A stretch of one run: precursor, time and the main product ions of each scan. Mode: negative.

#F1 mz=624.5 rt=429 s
strong (>30%): 126.9 146.9 252.8

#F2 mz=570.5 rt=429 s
strong (>30%): 250.8 466.2

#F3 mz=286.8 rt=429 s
strong (>30%): 177.1

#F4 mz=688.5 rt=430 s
strong (>30%): 190.9 192.9 250.8
medium (5-30%): 248.8 252.8 286.8 376.7 378.7 520.6
weak (<5%): 284.8 522.5 616.5

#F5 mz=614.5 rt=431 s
strong (>30%): 190.9 250.8 252.8
medium (5-30%): 126.9 192.9 248.8 285.8 298.8 300.8 332.7

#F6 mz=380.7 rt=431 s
strong (>30%): 214.8 226.0

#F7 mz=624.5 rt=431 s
strong (>30%): 126.9 146.9 170.9 192.9 254.8

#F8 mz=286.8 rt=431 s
strong (>30%): 118.9 241.2 258.8 287.2

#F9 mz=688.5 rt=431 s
strong (>30%): 190.9 192.9 250.8
medium (5-30%): 248.8 284.8 286.8
weak (<5%): 252.8 376.7 520.6

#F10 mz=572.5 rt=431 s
strong (>30%): 126.9 254.1

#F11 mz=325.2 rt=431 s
strong (>30%): 325.2
medium (5-30%): 102.1

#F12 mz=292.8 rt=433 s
strong (>30%): 233.9 236.1 293.2

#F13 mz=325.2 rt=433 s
strong (>30%): 325.2

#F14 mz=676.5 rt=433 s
strong (>30%): 190.9 192.9 250.8
medium (5-30%): 126.9 191.9 248.8 252.8 284.8 285.8 286.8 300.8 522.5
weak (<5%): 283.8 298.8 330.7 614.3 618.5

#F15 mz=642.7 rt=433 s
strong (>30%): 126.9 214.8 216.8 642.7
medium (5-30%): 126.9 172.8 201.0 319.8 424.9 428.7 570.7 570.8 640.7

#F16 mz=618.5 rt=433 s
strong (>30%): 190.9 192.9 250.8 252.8 254.7 300.8
medium (5-30%): 365.1

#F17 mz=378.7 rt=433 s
strong (>30%): 126.9

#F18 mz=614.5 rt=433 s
strong (>30%): 126.9 190.9 192.9 270.8 285.8 300.8

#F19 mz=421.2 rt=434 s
strong (>30%): 126.9 421.2

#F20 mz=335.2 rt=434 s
strong (>30%): 209.2
medium (5-30%): 253.1

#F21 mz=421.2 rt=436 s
strong (>30%): 126.9 421.2

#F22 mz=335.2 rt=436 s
strong (>30%): 209.2 237.2

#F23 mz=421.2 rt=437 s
strong (>30%): 126.9 421.2
medium (5-30%): 421.2

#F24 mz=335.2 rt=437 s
strong (>30%): 209.2 294.9

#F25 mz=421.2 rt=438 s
strong (>30%): 126.9 421.2

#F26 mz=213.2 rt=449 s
strong (>30%): 213.2

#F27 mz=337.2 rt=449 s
strong (>30%): 101.1 152.1 209.2

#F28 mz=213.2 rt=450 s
strong (>30%): 213.2

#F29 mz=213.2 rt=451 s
strong (>30%): 213.2

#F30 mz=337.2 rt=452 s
strong (>30%): 101.1 337.2
medium (5-30%): 164.1

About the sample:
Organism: Asparagopsis taxiformis
Acquired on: Bruker timsTOF
Time: Summer
Material: gametophyte thalli
Sampling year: 2021
This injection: sample source: sample
Data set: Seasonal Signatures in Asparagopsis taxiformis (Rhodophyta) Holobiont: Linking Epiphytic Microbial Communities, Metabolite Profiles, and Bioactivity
